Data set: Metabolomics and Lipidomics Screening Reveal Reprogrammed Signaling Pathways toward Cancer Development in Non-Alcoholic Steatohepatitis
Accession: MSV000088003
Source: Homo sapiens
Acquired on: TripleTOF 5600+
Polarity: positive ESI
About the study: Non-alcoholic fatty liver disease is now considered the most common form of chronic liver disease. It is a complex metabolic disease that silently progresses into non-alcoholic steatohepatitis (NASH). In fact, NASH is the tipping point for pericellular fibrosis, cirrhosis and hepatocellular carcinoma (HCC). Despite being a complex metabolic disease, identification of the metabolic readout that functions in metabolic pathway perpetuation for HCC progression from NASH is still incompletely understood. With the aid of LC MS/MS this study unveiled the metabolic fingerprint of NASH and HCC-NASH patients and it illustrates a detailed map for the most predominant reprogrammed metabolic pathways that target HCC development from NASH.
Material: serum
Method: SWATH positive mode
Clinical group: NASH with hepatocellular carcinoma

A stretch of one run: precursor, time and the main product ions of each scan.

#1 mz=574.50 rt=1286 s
| ProductMz | INTENSITY |
| :-: | :-: |
| 279.2324 | 17 |
| 501.3944 | 13 |
| 517.3914 | 19 |
| 518.3925 | 10 |
| 519.4044 | 36 |
| 520.4067 | 14 |
| 521.4164 | 9 |
| 535.3993 | 12 |
| 537.4148 | 19 |
| 538.4197 | 7 |
| 550.3585 | 7 |
| 550.6277 | 17 |
| 551.3679 | 35 |
| 551.6246 | 10 |
| 552.3827 | 16 |
| 553.3401 | 14 |
| 553.4185 | 7 |
| 555.3453 | 62 |
| 556.3483 | 24 |
| 557.3672 | 86 |
| 558.3734 | 35 |
| 559.3926 | 100 |
| 560.3956 | 42 |
| 561.4071 | 31 |
| 562.4114 | 11 |
| 563.3553 | 8 |
| 563.4276 | 13 |
| 565.3440 | 10 |
| 567.2838 | 14 |
| 569.3036 | 18 |
| 569.4155 | 8 |
| 570.3145 | 7 |
| 570.4467 | 11 |
| 571.3376 | 21 |
| 571.4243 | 9 |
| 572.3348 | 10 |

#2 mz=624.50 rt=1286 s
| ProductMz | INTENSITY |
| :-: | :-: |
| 184.0725 | 40 |
| 279.2295 | 38 |
| 355.0678 | 44 |
| 571.4296 | 31 |
| 573.4447 | 58 |
| 589.4413 | 52 |
| 591.4518 | 36 |
| 601.3846 | 98 |
| 602.3846 | 51 |
| 603.4039 | 93 |
| 604.4108 | 60 |
| 605.4313 | 75 |
| 606.4354 | 48 |
| 607.4334 | 80 |
| 608.4431 | 43 |
| 609.4581 | 58 |
| 610.1822 | 63 |
| 610.4326 | 42 |
| 611.1885 | 33 |
| 611.3629 | 99 |
| 612.1807 | 38 |
| 613.3268 | 100 |
| 613.4334 | 54 |
| 614.3254 | 35 |
| 614.4714 | 67 |
| 615.3408 | 60 |
| 615.4480 | 78 |
| 617.3991 | 83 |
| 618.4084 | 46 |
| 619.3013 | 42 |
| 619.4716 | 82 |
| 620.4072 | 38 |
| 621.4147 | 87 |
| 622.4078 | 41 |

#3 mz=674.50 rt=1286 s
| ProductMz | INTENSITY |
| :-: | :-: |
| 184.0717 | 100 |
| 647.3590 | 10 |
| 650.4402 | 15 |
| 651.4394 | 25 |
| 652.4385 | 13 |
| 653.4342 | 16 |
| 654.4512 | 9 |
| 655.4275 | 8 |
| 656.4487 | 9 |
| 657.3486 | 6 |
| 657.4351 | 17 |
| 658.4084 | 7 |
| 658.4938 | 19 |
| 659.3933 | 26 |
| 659.5087 | 6 |
| 660.4048 | 12 |
| 661.4022 | 18 |
| 661.5168 | 20 |
| 662.4136 | 8 |
| 662.5332 | 9 |
| 663.4269 | 40 |
| 664.4227 | 17 |
| 665.4172 | 30 |
| 666.4326 | 14 |
| 667.3907 | 12 |
| 667.4579 | 9 |
| 668.4573 | 7 |
| 669.4102 | 15 |
| 670.4620 | 6 |
| 671.4111 | 7 |

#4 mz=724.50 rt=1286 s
| ProductMz | INTENSITY |
| :-: | :-: |
| 162.9578 | 3 |
| 184.0739 | 83 |
| 185.0783 | 9 |
| 540.4787 | 4 |
| 541.4841 | 2 |
| 664.4626 | 7 |
| 665.4632 | 2 |
| 680.4435 | 17 |
| 681.4473 | 9 |
| 682.4517 | 3 |
| 700.4976 | 3 |
| 701.4191 | 4 |
| 701.5594 | 100 |
| 702.4218 | 3 |
| 702.5639 | 56 |
| 703.3872 | 3 |
| 703.5656 | 23 |
| 704.5641 | 6 |
| 705.4619 | 2 |
| 707.4489 | 2 |
| 707.5205 | 5 |
| 708.4809 | 3 |
| 709.4685 | 5 |
| 711.4837 | 3 |
| 712.4632 | 2 |
| 713.5038 | 5 |
| 714.4760 | 2 |
| 715.5209 | 4 |
| 716.5265 | 5 |
| 717.4767 | 3 |
| 717.5524 | 3 |
| 718.5513 | 4 |
| 719.5609 | 6 |
| 720.5623 | 2 |
| 722.4856 | 2 |

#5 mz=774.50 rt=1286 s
| ProductMz | INTENSITY |
| :-: | :-: |
| 162.9574 | 3 |
| 184.0737 | 78 |
| 185.0758 | 12 |
| 711.4349 | 4 |
| 737.4513 | 9 |
| 738.4551 | 5 |
| 739.4709 | 3 |
| 751.4564 | 3 |
| 752.5082 | 3 |
| 753.5082 | 6 |
| 754.5356 | 8 |
| 755.5363 | 8 |
| 756.5567 | 28 |
| 757.5664 | 20 |
| 758.2195 | 5 |
| 758.5709 | 100 |
| 759.5778 | 52 |
| 760.2352 | 3 |
| 760.5847 | 24 |
| 761.5810 | 9 |
| 762.5713 | 4 |
| 763.4145 | 3 |
| 763.5366 | 3 |
| 764.5401 | 4 |
| 765.5580 | 3 |
| 766.5426 | 7 |
| 767.5041 | 6 |
| 768.5039 | 5 |
| 768.5781 | 4 |
| 769.5619 | 6 |
| 770.5168 | 18 |
| 771.5174 | 9 |
| 772.5775 | 27 |

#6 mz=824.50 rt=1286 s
| ProductMz | INTENSITY |
| :-: | :-: |
| 162.9551 | 3 |
| 184.0729 | 20 |
| 621.4871 | 3 |
| 745.4795 | 3 |
| 746.4834 | 2 |
| 759.4336 | 7 |
| 760.4398 | 4 |
| 761.4512 | 18 |
| 762.4478 | 10 |
| 763.4597 | 3 |
| 785.4548 | 5 |
| 786.4683 | 3 |
| 787.4664 | 2 |
| 800.5510 | 4 |
| 801.5739 | 2 |
| 802.5267 | 13 |
| 803.5285 | 7 |
| 804.5497 | 26 |
| 805.5573 | 14 |
| 806.5663 | 48 |
| 807.5745 | 28 |
| 808.5832 | 22 |
| 809.5916 | 10 |
| 810.5747 | 6 |
| 811.5478 | 5 |
| 812.5264 | 4 |
| 813.5628 | 4 |
| 814.5567 | 10 |
| 815.5485 | 9 |
| 816.5680 | 6 |
| 817.5441 | 6 |
| 818.5110 | 42 |
| 819.5128 | 22 |
| 820.5235 | 100 |
| 821.5287 | 49 |
| 822.5283 | 25 |

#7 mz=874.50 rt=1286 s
| ProductMz | INTENSITY |
| :-: | :-: |
| 575.5057 | 35 |
| 577.5149 | 19 |
| 599.4990 | 100 |
| 600.5095 | 35 |
| 603.5295 | 75 |
| 604.5261 | 26 |
| 627.5369 | 32 |
| 739.5147 | 22 |
| 796.5408 | 19 |
| 850.5760 | 26 |
| 851.5540 | 32 |
| 852.5068 | 37 |
| 853.5221 | 53 |
| 854.5212 | 72 |
| 855.5421 | 67 |
| 856.5632 | 33 |
| 857.5756 | 48 |
| 858.5142 | 22 |
| 859.5699 | 37 |
| 860.5678 | 29 |
| 861.5063 | 32 |
| 862.4897 | 21 |
| 863.5488 | 29 |
| 864.5009 | 24 |
| 864.6011 | 32 |
| 865.5779 | 32 |
| 867.5529 | 24 |
| 868.5443 | 37 |
| 869.5374 | 34 |
| 870.5282 | 57 |
| 871.3988 | 23 |
| 871.5410 | 51 |
| 872.5327 | 60 |
| 874.4884 | 26 |

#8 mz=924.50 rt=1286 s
| ProductMz | INTENSITY |
| :-: | :-: |
| 499.2733 | 30 |
| 501.3008 | 29 |
| 505.2702 | 25 |
| 625.5129 | 30 |
| 627.5329 | 48 |
| 628.5374 | 33 |
| 901.5189 | 100 |
| 902.5188 | 75 |
| 903.5020 | 30 |
| 903.5980 | 29 |
| 904.5350 | 30 |
| 904.6446 | 48 |
| 905.5031 | 34 |
| 906.2346 | 31 |
| 906.5558 | 31 |
| 907.5566 | 52 |
| 908.5731 | 26 |
| 909.3535 | 31 |
| 909.5773 | 83 |
| 910.5284 | 29 |
| 910.5883 | 44 |
| 911.5845 | 33 |
| 913.4473 | 38 |
| 913.6351 | 34 |
| 915.4156 | 27 |
| 916.4688 | 34 |
| 917.5271 | 32 |
| 918.4846 | 24 |
| 918.5807 | 61 |
| 919.4921 | 58 |
| 920.4810 | 38 |
| 920.6689 | 26 |
| 921.5096 | 44 |
| 921.6125 | 27 |
| 922.5908 | 34 |
| 924.5031 | 35 |

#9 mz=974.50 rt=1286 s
| ProductMz | INTENSITY |
| :-: | :-: |
| 489.3439 | 44 |
| 503.3124 | 40 |
| 516.3712 | 40 |
| 525.2875 | 39 |
| 527.3027 | 45 |
| 529.3361 | 39 |
| 531.3459 | 44 |
| 541.2665 | 73 |
| 543.2821 | 54 |
| 551.3108 | 61 |
| 567.2898 | 54 |
| 739.5204 | 41 |
| 951.5920 | 77 |
| 952.6287 | 38 |
| 953.6282 | 45 |
| 954.0771 | 40 |
| 955.6700 | 44 |
| 956.6353 | 52 |
| 958.6403 | 54 |
| 959.6553 | 52 |
| 960.4634 | 54 |
| 961.4584 | 51 |
| 961.5201 | 47 |
| 961.6230 | 42 |
| 963.3316 | 40 |
| 963.4963 | 53 |
| 964.5046 | 100 |
| 966.5935 | 84 |
| 967.5757 | 60 |
| 967.6512 | 68 |
| 969.6180 | 47 |
| 970.7115 | 42 |

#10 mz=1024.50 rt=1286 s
| ProductMz | INTENSITY |
| :-: | :-: |
| 525.3008 | 32 |
| 527.3095 | 34 |
| 529.3271 | 43 |
| 531.3447 | 31 |
| 541.2661 | 31 |
| 543.2842 | 40 |
| 551.3169 | 47 |
| 553.3329 | 55 |
| 555.3381 | 33 |
| 557.3796 | 40 |
| 559.3958 | 54 |
| 567.2847 | 65 |
| 569.3038 | 60 |
| 573.3511 | 46 |
| 575.3655 | 39 |
| 579.3369 | 34 |
| 595.3412 | 37 |
| 597.3550 | 52 |
| 1003.5801 | 49 |
| 1003.7139 | 36 |
| 1004.5734 | 33 |
| 1005.5588 | 32 |
| 1005.6385 | 31 |
| 1006.6510 | 65 |
| 1006.9614 | 38 |
| 1007.6422 | 82 |
| 1008.6416 | 34 |
| 1009.5840 | 55 |
| 1011.5576 | 31 |
| 1011.6978 | 41 |
| 1012.6299 | 31 |
| 1013.6175 | 100 |
| 1014.6555 | 38 |
| 1019.4993 | 48 |
| 1019.6669 | 32 |
| 1021.6692 | 49 |

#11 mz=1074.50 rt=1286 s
| ProductMz | INTENSITY |
| :-: | :-: |
| 533.3577 | 35 |
| 543.2322 | 35 |
| 559.3856 | 64 |
| 563.1973 | 37 |
| 567.2833 | 55 |
| 569.2968 | 57 |
| 573.3587 | 52 |
| 575.3602 | 97 |
| 577.3664 | 40 |
| 593.3066 | 44 |
| 595.3315 | 72 |
| 597.3452 | 58 |
| 601.3646 | 44 |
| 609.2855 | 41 |
| 613.3286 | 65 |
| 619.3456 | 41 |
| 1051.5767 | 46 |
| 1051.6913 | 36 |
| 1052.5975 | 44 |
| 1053.6359 | 69 |
| 1054.6057 | 44 |
| 1055.6603 | 47 |
| 1056.7158 | 54 |
| 1057.6494 | 100 |
| 1058.6218 | 61 |
| 1059.6772 | 43 |
| 1062.6621 | 50 |
| 1064.6198 | 52 |
| 1064.7010 | 46 |
| 1065.6107 | 45 |
| 1066.7681 | 43 |
| 1067.6775 | 56 |
| 1069.1697 | 36 |
| 1069.6423 | 47 |
| 1070.6475 | 41 |
| 1071.5995 | 41 |

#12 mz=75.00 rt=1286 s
| ProductMz | INTENSITY |
| :-: | :-: |
| 51.0221 | 4 |
| 53.0010 | 24 |
| 53.0378 | 8 |
| 55.0525 | 3 |
| 56.0476 | 2 |
| 58.8705 | 4 |
| 59.0472 | 100 |
| 60.0474 | 11 |
| 60.0789 | 3 |
| 61.0262 | 3 |
| 61.0406 | 3 |
| 62.0229 | 1 |
| 63.9952 | 1 |
| 65.0364 | 5 |
| 67.0535 | 3 |
| 69.0424 | 10 |
| 70.0634 | 6 |

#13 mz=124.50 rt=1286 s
| ProductMz | INTENSITY |
| :-: | :-: |
| 51.0219 | 8 |
| 55.0523 | 8 |
| 58.0633 | 31 |
| 59.0477 | 77 |
| 59.0709 | 16 |
| 60.0470 | 13 |
| 61.0279 | 7 |
| 65.0369 | 27 |
| 67.0526 | 15 |
| 70.0647 | 10 |
| 72.0795 | 19 |
| 73.0640 | 37 |
| 77.0369 | 17 |
| 78.0382 | 8 |
| 79.0522 | 9 |
| 81.0671 | 7 |
| 84.0799 | 7 |
| 91.0530 | 12 |
| 93.0531 | 14 |
| 95.0827 | 7 |
| 105.0675 | 10 |
| 106.0648 | 7 |
| 107.0650 | 22 |
| 108.0806 | 23 |
| 109.0093 | 9 |
| 109.0746 | 10 |
| 114.0916 | 10 |
| 115.0550 | 15 |
| 116.0657 | 7 |
| 117.0669 | 7 |
| 118.0855 | 100 |
| 119.0566 | 7 |
| 120.0840 | 10 |
| 121.0267 | 27 |
| 121.0822 | 13 |
| 122.0956 | 18 |

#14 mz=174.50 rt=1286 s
| ProductMz | INTENSITY |
| :-: | :-: |
| 55.0543 | 9 |
| 57.0705 | 14 |
| 65.0389 | 8 |
| 67.0553 | 9 |
| 69.0694 | 10 |
| 73.0661 | 10 |
| 81.0689 | 9 |
| 91.0535 | 9 |
| 93.0651 | 13 |
| 102.0923 | 14 |
| 105.0689 | 17 |
| 107.0495 | 8 |
| 115.0533 | 11 |
| 117.0696 | 9 |
| 118.0880 | 11 |
| 120.0803 | 14 |
| 121.1009 | 8 |
| 131.0831 | 9 |
| 133.0652 | 11 |
| 133.1019 | 7 |
| 135.0425 | 12 |
| 135.1082 | 13 |
| 141.0886 | 10 |
| 149.0233 | 46 |
| 150.0268 | 8 |
| 152.0611 | 9 |
| 152.1457 | 8 |
| 157.0900 | 22 |
| 158.0968 | 11 |
| 158.1544 | 100 |
| 159.0875 | 8 |
| 159.1129 | 7 |
| 159.1587 | 10 |
| 160.1157 | 7 |
| 162.1132 | 12 |
| 163.0414 | 9 |

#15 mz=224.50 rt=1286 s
| ProductMz | INTENSITY |
| :-: | :-: |
| 57.0691 | 13 |
| 67.0531 | 27 |
| 69.0692 | 13 |
| 79.0527 | 22 |
| 81.0683 | 33 |
| 91.0534 | 27 |
| 93.0689 | 37 |
| 95.0840 | 17 |
| 105.0679 | 22 |
| 107.0839 | 31 |
| 109.0981 | 20 |
| 115.0543 | 13 |
| 117.0667 | 14 |
| 119.0837 | 22 |
| 121.0995 | 23 |
| 131.0853 | 15 |
| 133.1006 | 19 |
| 135.0786 | 16 |
| 135.1137 | 17 |
| 143.0832 | 14 |
| 145.0987 | 23 |
| 149.0215 | 91 |
| 149.0937 | 25 |
| 159.1138 | 14 |
| 161.1315 | 16 |
| 163.1456 | 30 |
| 177.1249 | 18 |
| 187.1434 | 14 |
| 189.1620 | 13 |
| 205.1579 | 100 |
| 206.1638 | 18 |
| 207.1692 | 20 |
| 217.1019 | 15 |
| 219.1757 | 19 |
| 220.1817 | 39 |
| 221.1513 | 19 |

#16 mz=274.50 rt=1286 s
| ProductMz | INTENSITY |
| :-: | :-: |
| 57.0695 | 5 |
| 67.0540 | 5 |
| 69.0692 | 2 |
| 81.0700 | 6 |
| 93.0701 | 2 |
| 95.0858 | 5 |
| 107.0844 | 3 |
| 109.1004 | 2 |
| 119.0835 | 2 |
| 121.0287 | 5 |
| 121.1005 | 4 |
| 123.1174 | 2 |
| 131.0869 | 2 |
| 133.1001 | 3 |
| 135.1167 | 4 |
| 147.1161 | 2 |
| 149.0238 | 100 |
| 149.1310 | 2 |
| 150.0271 | 11 |
| 173.1322 | 2 |
| 195.1385 | 2 |
| 201.0467 | 3 |
| 205.0868 | 8 |
| 211.1407 | 2 |
| 219.2142 | 2 |
| 237.2192 | 2 |
| 245.2283 | 3 |
| 251.1996 | 3 |
| 255.2322 | 2 |
| 256.2647 | 7 |
| 256.2972 | 5 |
| 257.2928 | 3 |
| 259.2091 | 2 |
| 261.2303 | 3 |
| 263.2390 | 2 |
| 270.2802 | 7 |

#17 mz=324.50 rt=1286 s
| ProductMz | INTENSITY |
| :-: | :-: |
| 57.0677 | 16 |
| 69.0681 | 7 |
| 71.0838 | 13 |
| 81.0684 | 12 |
| 85.0996 | 7 |
| 95.0827 | 15 |
| 109.0991 | 13 |
| 121.0981 | 8 |
| 123.1143 | 9 |
| 133.0995 | 10 |
| 135.1147 | 7 |
| 147.0793 | 9 |
| 149.1317 | 8 |
| 151.0939 | 22 |
| 239.2350 | 27 |
| 249.1846 | 9 |
| 257.2446 | 11 |
| 263.2298 | 8 |
| 291.2303 | 17 |
| 295.2273 | 12 |
| 304.2984 | 19 |
| 306.2492 | 9 |
| 307.2165 | 7 |
| 309.2440 | 58 |
| 310.2451 | 24 |
| 311.1572 | 10 |
| 311.2891 | 12 |
| 312.3638 | 12 |
| 313.2736 | 100 |
| 314.2774 | 19 |
| 315.1668 | 7 |
| 316.2830 | 7 |
| 319.2703 | 10 |
| 320.2849 | 7 |
| 321.3176 | 9 |
| 322.2891 | 9 |

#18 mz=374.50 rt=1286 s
| ProductMz | INTENSITY |
| :-: | :-: |
| 57.0699 | 10 |
| 89.0590 | 10 |
| 121.1022 | 10 |
| 133.0914 | 26 |
| 149.0239 | 51 |
| 151.0979 | 15 |
| 195.1245 | 54 |
| 263.2163 | 15 |
| 315.2501 | 10 |
| 321.3143 | 14 |
| 331.2650 | 12 |
| 333.2826 | 10 |
| 335.2970 | 12 |
| 338.3441 | 100 |
| 339.3440 | 27 |
| 341.2781 | 16 |
| 345.2762 | 10 |
| 347.2741 | 14 |
| 349.2812 | 11 |
| 353.2773 | 15 |
| 355.0688 | 11 |
| 355.2668 | 31 |
| 356.2838 | 11 |
| 357.2841 | 20 |
| 359.2956 | 42 |
| 360.3001 | 12 |
| 361.2801 | 14 |
| 361.3140 | 13 |
| 363.3015 | 16 |
| 365.2712 | 15 |
| 367.3105 | 12 |
| 368.3178 | 12 |
| 371.2591 | 28 |
| 371.3045 | 13 |

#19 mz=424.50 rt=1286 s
| ProductMz | INTENSITY |
| :-: | :-: |
| 133.0957 | 21 |
| 161.1327 | 15 |
| 166.0868 | 14 |
| 207.2119 | 17 |
| 239.1512 | 50 |
| 267.2270 | 22 |
| 281.2445 | 17 |
| 359.2989 | 26 |
| 361.3124 | 33 |
| 367.3008 | 17 |
| 375.3276 | 24 |
| 377.3329 | 31 |
| 383.2927 | 17 |
| 385.3116 | 77 |
| 386.3136 | 24 |
| 387.3263 | 47 |
| 391.3253 | 17 |
| 397.3104 | 19 |
| 401.3228 | 39 |
| 403.3236 | 98 |
| 404.3247 | 34 |
| 405.1591 | 15 |
| 405.3366 | 58 |
| 406.3351 | 15 |
| 407.3215 | 22 |
| 409.3153 | 19 |
| 411.3238 | 22 |
| 413.3415 | 24 |
| 414.3176 | 15 |
| 415.3220 | 100 |
| 416.3259 | 27 |
| 417.3177 | 43 |
| 418.3356 | 16 |
| 419.3176 | 29 |
| 421.3367 | 80 |
| 422.3373 | 28 |

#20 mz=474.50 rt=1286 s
| ProductMz | INTENSITY |
| :-: | :-: |
| 221.1538 | 34 |
| 223.1698 | 45 |
| 277.2173 | 45 |
| 279.2323 | 62 |
| 291.2336 | 38 |
| 317.2495 | 34 |
| 319.2398 | 37 |
| 401.3420 | 41 |
| 403.3568 | 41 |
| 405.3610 | 42 |
| 411.3243 | 43 |
| 413.3407 | 80 |
| 415.3554 | 55 |
| 417.3581 | 48 |
| 427.3379 | 36 |
| 429.3402 | 62 |
| 431.3524 | 95 |
| 432.3570 | 36 |
| 433.3625 | 55 |
| 435.3537 | 37 |
| 437.3413 | 44 |
| 439.3543 | 46 |
| 441.3657 | 44 |
| 445.3331 | 50 |
| 447.3483 | 74 |
| 449.3624 | 100 |
| 450.3672 | 42 |
| 455.3525 | 65 |
| 457.3680 | 70 |
| 459.2989 | 100 |
| 460.3000 | 43 |
| 461.3252 | 74 |
| 463.3454 | 83 |
| 465.3617 | 72 |
| 467.3727 | 94 |
| 468.3771 | 41 |

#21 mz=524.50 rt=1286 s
| ProductMz | INTENSITY |
| :-: | :-: |
| 223.1699 | 19 |
| 277.2168 | 19 |
| 279.2324 | 29 |
| 403.2852 | 18 |
| 405.2993 | 27 |
| 457.3666 | 31 |
| 463.3560 | 21 |
| 465.3708 | 21 |
| 473.3610 | 34 |
| 475.3812 | 43 |
| 481.3693 | 20 |
| 483.3806 | 27 |
| 491.3733 | 31 |
| 493.3885 | 32 |
| 499.3763 | 77 |
| 500.3806 | 34 |
| 501.3914 | 100 |
| 502.3974 | 41 |
| 503.3163 | 70 |
| 503.4013 | 28 |
| 504.3200 | 22 |
| 504.4068 | 18 |
| 505.3287 | 88 |
| 506.3327 | 36 |
| 507.3428 | 54 |
| 508.3578 | 24 |
| 509.3777 | 34 |
| 513.3543 | 73 |
| 514.3591 | 28 |
| 515.3701 | 70 |
| 516.3732 | 28 |
| 517.3862 | 77 |
| 518.3900 | 28 |
| 519.4024 | 80 |
| 520.4061 | 35 |
| 521.4127 | 24 |

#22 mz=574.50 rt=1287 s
| ProductMz | INTENSITY |
| :-: | :-: |
| 279.2310 | 14 |
| 501.3926 | 9 |
| 517.3857 | 16 |
| 519.4048 | 25 |
| 520.4051 | 10 |
| 535.3987 | 10 |
| 537.4162 | 13 |
| 550.3615 | 7 |
| 550.6269 | 17 |
| 551.3655 | 35 |
| 551.6313 | 7 |
| 552.3850 | 15 |
| 553.3378 | 16 |
| 553.4124 | 7 |
| 555.3439 | 59 |
| 556.3472 | 26 |
| 557.3662 | 85 |
| 558.3703 | 38 |
| 559.3898 | 100 |
| 560.3950 | 38 |
| 561.4012 | 31 |
| 562.3529 | 7 |
| 562.4127 | 9 |
| 563.4255 | 19 |
| 565.4258 | 8 |
| 567.2870 | 19 |
| 569.3062 | 21 |
| 569.4166 | 8 |
| 570.3085 | 10 |
| 570.4510 | 10 |
| 571.3370 | 23 |
| 571.4329 | 8 |
| 572.3449 | 10 |

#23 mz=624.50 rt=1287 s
| ProductMz | INTENSITY |
| :-: | :-: |
| 184.0735 | 34 |
| 279.2325 | 28 |
| 355.0695 | 33 |
| 573.4537 | 43 |
| 589.4471 | 42 |
| 591.4553 | 36 |
| 595.3220 | 28 |
| 601.3898 | 82 |
| 602.4009 | 27 |
| 603.4084 | 74 |
| 603.5267 | 29 |
| 604.4111 | 39 |
| 605.4329 | 79 |
| 606.4390 | 52 |
| 607.4529 | 82 |
| 608.4510 | 27 |
| 609.4404 | 83 |
| 610.1844 | 61 |
| 610.4498 | 30 |
| 611.1854 | 47 |
| 611.3430 | 91 |
| 612.1913 | 27 |
| 612.3563 | 40 |
| 613.3273 | 100 |
| 613.4446 | 49 |
| 614.3345 | 34 |
| 614.4724 | 64 |
| 615.3454 | 45 |
| 615.4559 | 63 |
| 617.3859 | 60 |
| 617.4477 | 30 |
| 618.3865 | 37 |
| 619.4529 | 81 |
| 620.4277 | 43 |
| 621.4197 | 81 |
| 622.4076 | 35 |

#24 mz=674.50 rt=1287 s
| ProductMz | INTENSITY |
| :-: | :-: |
| 184.0737 | 100 |
| 650.4418 | 18 |
| 651.2731 | 13 |
| 651.3901 | 7 |
| 651.4525 | 21 |
| 652.4388 | 13 |
| 653.4399 | 22 |
| 654.4382 | 11 |
| 655.3597 | 9 |
| 655.4386 | 8 |
| 657.3677 | 10 |
| 657.4321 | 16 |
| 658.4402 | 9 |
| 658.5041 | 11 |
| 659.3730 | 8 |
| 659.4589 | 21 |
| 660.4141 | 16 |
| 661.4102 | 23 |
| 661.5248 | 16 |
| 662.4125 | 11 |
| 662.5218 | 7 |
| 663.4346 | 31 |
| 664.4324 | 24 |
| 665.4340 | 26 |
| 666.4197 | 11 |
| 667.3862 | 11 |
| 667.4493 | 8 |
| 668.3942 | 8 |
| 669.3972 | 18 |
| 671.4205 | 12 |
| 672.4125 | 7 |

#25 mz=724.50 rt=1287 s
| ProductMz | INTENSITY |
| :-: | :-: |
| 162.9552 | 2 |
| 184.0730 | 86 |
| 185.0761 | 9 |
| 540.4736 | 4 |
| 664.4583 | 8 |
| 665.4661 | 3 |
| 680.4409 | 20 |
| 681.4410 | 11 |
| 682.4412 | 4 |
| 700.5190 | 3 |
| 701.3973 | 4 |
| 701.5569 | 100 |
| 702.4329 | 3 |
| 702.5615 | 59 |
| 703.4122 | 3 |
| 703.5629 | 22 |
| 704.5621 | 8 |
| 705.4716 | 5 |
| 706.5243 | 6 |
| 707.4964 | 7 |
| 708.4925 | 6 |
| 710.4387 | 3 |
| 711.4767 | 2 |
| 712.4689 | 2 |
| 713.4979 | 6 |
| 715.5414 | 3 |
| 716.4701 | 4 |
| 716.5471 | 3 |
| 717.4561 | 5 |
| 718.5773 | 3 |
| 719.4672 | 3 |
| 719.5652 | 5 |
| 720.5673 | 2 |
| 721.4764 | 2 |
| 722.5184 | 2 |

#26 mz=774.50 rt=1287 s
| ProductMz | INTENSITY |
| :-: | :-: |
| 162.9538 | 3 |
| 184.0720 | 81 |
| 185.0755 | 15 |
| 186.0779 | 3 |
| 711.4350 | 3 |
| 721.4830 | 3 |
| 723.5433 | 4 |
| 735.4443 | 5 |
| 737.4562 | 11 |
| 738.4608 | 6 |
| 739.4502 | 3 |
| 751.4618 | 3 |
| 752.5061 | 3 |
| 753.4916 | 4 |
| 754.5284 | 10 |
| 755.5311 | 6 |
| 756.5534 | 34 |
| 757.5580 | 22 |
| 758.5706 | 100 |
| 759.5737 | 51 |
| 760.5782 | 27 |
| 761.5659 | 13 |
| 762.5723 | 3 |
| 764.5148 | 4 |
| 765.5524 | 3 |
| 766.5437 | 8 |
| 767.5228 | 7 |
| 768.5040 | 9 |
| 769.5536 | 10 |
| 770.5107 | 19 |
| 771.5164 | 14 |
| 772.5805 | 29 |

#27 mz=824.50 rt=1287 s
| ProductMz | INTENSITY |
| :-: | :-: |
| 162.9540 | 4 |
| 184.0718 | 19 |
| 621.4805 | 3 |
| 743.4528 | 3 |
| 745.4719 | 4 |
| 759.4248 | 8 |
| 760.4371 | 4 |
| 761.4454 | 18 |
| 762.4556 | 11 |
| 763.4550 | 4 |
| 785.4493 | 4 |
| 786.4488 | 3 |
| 800.5602 | 3 |
| 801.5681 | 4 |
| 802.5300 | 14 |
| 803.5260 | 6 |
| 804.5450 | 23 |
| 805.5464 | 16 |
| 806.5651 | 49 |
| 807.5713 | 28 |
| 808.5731 | 25 |
| 809.5779 | 12 |
| 810.5654 | 7 |
| 811.4960 | 6 |
| 812.5585 | 5 |
| 813.5234 | 5 |
| 814.5536 | 12 |
| 815.5388 | 10 |
| 816.5530 | 7 |
| 817.5802 | 2 |
| 818.5077 | 41 |
| 819.5073 | 24 |
| 820.5201 | 100 |
| 821.5229 | 54 |
| 822.5219 | 24 |

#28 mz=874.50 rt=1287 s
| ProductMz | INTENSITY |
| :-: | :-: |
| 575.4970 | 20 |
| 576.4976 | 20 |
| 577.5223 | 20 |
| 599.5011 | 83 |
| 600.5092 | 34 |
| 603.5272 | 66 |
| 604.5341 | 40 |
| 627.5339 | 33 |
| 820.5289 | 25 |
| 851.5081 | 49 |
| 852.5081 | 71 |
| 853.5131 | 65 |
| 854.5247 | 84 |
| 855.5048 | 24 |
| 855.5698 | 41 |
| 856.5695 | 48 |
| 857.5349 | 26 |
| 858.5408 | 52 |
| 859.5245 | 61 |
| 860.5379 | 35 |
| 861.4905 | 25 |
| 861.5522 | 22 |
| 862.5507 | 52 |
| 863.5624 | 31 |
| 864.5180 | 42 |
| 865.5186 | 20 |
| 866.5136 | 38 |
| 867.5476 | 23 |
| 868.5514 | 20 |
| 869.5657 | 20 |
| 870.5411 | 100 |
| 871.5245 | 53 |
| 872.5023 | 22 |
| 872.5746 | 23 |

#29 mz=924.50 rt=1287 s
| ProductMz | INTENSITY |
| :-: | :-: |
| 505.2711 | 30 |
| 511.3298 | 36 |
| 625.5149 | 35 |
| 627.5397 | 80 |
| 628.5392 | 44 |
| 740.5085 | 33 |
| 901.5344 | 100 |
| 902.5479 | 78 |
| 903.5289 | 87 |
| 904.4885 | 30 |
| 904.5966 | 72 |
| 905.4813 | 44 |
| 906.8558 | 45 |
| 907.5303 | 65 |
| 908.3502 | 30 |
| 908.5660 | 53 |
| 909.5344 | 48 |
| 910.4503 | 30 |
| 910.5599 | 52 |
| 911.4775 | 28 |
| 911.5573 | 41 |
| 912.4461 | 32 |
| 913.4489 | 39 |
| 913.6378 | 55 |
| 914.6260 | 52 |
| 915.4250 | 47 |
| 916.5813 | 33 |
| 918.5206 | 34 |
| 918.5906 | 36 |
| 919.4871 | 92 |
| 920.4711 | 37 |
| 921.4536 | 28 |
| 921.5363 | 28 |
| 922.4889 | 37 |
| 922.6093 | 38 |
| 924.5080 | 74 |

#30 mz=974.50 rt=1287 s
| ProductMz | INTENSITY |
| :-: | :-: |
| 503.3117 | 32 |
| 505.3315 | 70 |
| 513.3577 | 54 |
| 515.3560 | 32 |
| 521.2607 | 32 |
| 525.2994 | 48 |
| 527.3135 | 44 |
| 529.3202 | 86 |
| 531.3456 | 40 |
| 541.2708 | 37 |
| 543.2399 | 35 |
| 551.3125 | 45 |
| 553.3303 | 40 |
| 575.3554 | 36 |
| 739.5318 | 43 |
| 952.4161 | 40 |
| 953.4500 | 46 |
| 954.5121 | 48 |
| 956.6950 | 39 |
| 957.5628 | 42 |
| 959.6222 | 100 |
| 963.4761 | 56 |
| 963.6368 | 43 |
| 964.4796 | 46 |
| 964.6927 | 46 |
| 965.4966 | 53 |
| 966.5591 | 44 |
| 967.4499 | 34 |
| 967.6442 | 35 |
| 968.6315 | 38 |
| 969.5229 | 41 |
| 970.3957 | 32 |
| 971.6315 | 61 |
| 972.6172 | 46 |
